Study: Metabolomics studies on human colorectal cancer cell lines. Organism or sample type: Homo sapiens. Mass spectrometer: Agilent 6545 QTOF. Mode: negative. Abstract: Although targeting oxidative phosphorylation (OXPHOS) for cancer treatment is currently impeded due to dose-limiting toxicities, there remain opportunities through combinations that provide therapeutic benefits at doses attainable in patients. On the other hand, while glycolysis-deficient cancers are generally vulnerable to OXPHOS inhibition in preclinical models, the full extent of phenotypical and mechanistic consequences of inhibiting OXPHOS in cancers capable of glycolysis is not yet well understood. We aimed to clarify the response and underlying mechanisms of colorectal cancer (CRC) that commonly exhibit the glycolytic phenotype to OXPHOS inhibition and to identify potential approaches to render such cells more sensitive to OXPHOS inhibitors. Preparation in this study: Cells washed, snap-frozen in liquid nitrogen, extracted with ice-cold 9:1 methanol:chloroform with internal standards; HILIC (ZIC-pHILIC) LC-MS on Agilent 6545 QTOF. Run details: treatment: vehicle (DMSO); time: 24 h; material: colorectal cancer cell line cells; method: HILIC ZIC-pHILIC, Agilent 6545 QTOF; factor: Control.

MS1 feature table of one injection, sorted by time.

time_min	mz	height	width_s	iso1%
17.50	164.000	4.0e3	27	-
17.50	209.003	3.4e3	17	-
17.50	114.033	1.9e3	11	-
17.50	307.077	1.9e3	26	-
17.51	114.020	3.5e3	26	-
17.51	797.029	2.0e3	18	-
17.52	131.046	4.6e3	24	-
17.53	116.072	6.0e3	21	-
17.53	608.078	5.6e3	20	-
17.53	418.074	2.0e3	16	-
17.53	711.047	1.9e3	22	-
17.53	111.017	1.8e3	26	-
17.53	435.086	1.8e3	11	-
17.54	323.028	3.1e3	20	-
17.55	208.985	6.0e3	17	-
17.56	613.137	4.7e3	20	-
17.56	335.934	3.7e3	22	-
17.56	156.960	2.6e3	14	-
17.56	170.997	2.0e3	19	-
17.56	79.003	2.0e3	34	-
17.57	650.036	6.7e3	18	-
17.57	650.063	3.0e3	9	-
17.57	603.985	2.3e3	5	-
17.57	239.158	2.0e3	45	-
17.59	189.032	2.2e3	5	-
17.59	196.903	2.0e3	12	-
17.60	174.971	3.6e3	21	-
17.61	710.045	5.0e3	23	-
17.61	672.017	4.2e3	16	-
17.61	441.898	2.4e3	19	-
17.62	174.957	7.0e3	41	-
17.62	86.012	4.5e3	170	-
17.62	394.998	2.6e3	7	-
17.63	755.999	2.3e3	20	-
17.64	156.948	3.4e3	5	-
17.64	245.918	2.0e3	85	-
17.65	257.932	2.4e3	32	-
17.65	197.975	1.9e3	67	-
17.66	292.890	4.6e3	31	-
17.66	292.911	2.5e3	31	-
17.69	199.954	2.3e3	39	-
17.70	174.971	4.1e3	4	-
17.70	99.009	3.2e3	20	-
17.70	234.922	2.7e3	5	-
17.71	112.040	4.6e3	30	-
17.71	156.946	3.9e3	29	-
17.71	345.000	1.9e3	23	-
17.72	120.053	4.0e3	28	-
17.73	294.923	4.6e3	7	-
17.74	112.054	1.9e3	27	-
17.74	99.021	1.8e3	19	-
17.77	234.924	3.7e3	45	-
17.77	469.943	2.7e3	118	-
17.78	352.097	2.7e3	29	-
17.79	73.030	3.9e3	18	-
17.79	129.019	3.6e3	18	-
17.79	394.997	2.4e3	7	-
17.80	156.945	3.9e3	7	-
17.80	337.926	2.9e3	8	-
17.80	444.994	2.1e3	12	-
17.81	307.113	2.2e3	20	-
17.82	293.174	1.9e3	25	-
17.87	560.899	4.7e3	4	-
17.87	281.002	2.3e3	34	-
17.90	400.889	4.1e3	14	-
17.91	417.094	2.7e3	14	-
17.95	440.861	5.2e3	67	-
17.95	506.856	1.9e3	14	-
17.96	294.923	5.4e3	53	-
17.96	560.898	5.2e3	7	-
17.98	74.025	6.0e3	20	-
17.98	330.982	3.8e3	7	-
17.98	189.013	3.1e3	23	-
17.98	603.985	2.3e3	14	-
17.99	277.999	1.8e3	10	-
18.01	138.020	2.0e3	18	-
18.02	162.960	3.2e3	85	-
18.02	188.035	2.9e3	35	-
18.02	188.017	2.8e3	22	-
18.02	231.059	2.5e3	15	-
18.04	334.916	4.5e3	89	-
18.04	306.096	3.0e3	24	-
18.04	546.822	2.5e3	43	-
18.04	82.976	2.1e3	25	-
18.04	807.982	1.9e3	5	-
18.05	188.955	6.5e3	72	-
18.05	292.911	2.2e3	9	-
18.06	506.830	3.1e3	43	23
18.06	612.793	2.4e3	39	-
18.07	105.039	3.2e3	20	-
18.07	824.721	2.2e3	36	-
18.07	417.095	2.2e3	14	-
18.07	234.940	1.9e3	6	-
18.08	603.985	2.1e3	7	-
18.09	74.036	2.9e3	23	-
18.09	105.051	1.9e3	16	-
18.11	162.975	1.9e3	20	-
18.13	189.030	2.4e3	28	-
18.13	444.994	2.0e3	5	-
18.14	352.097	2.5e3	37	-
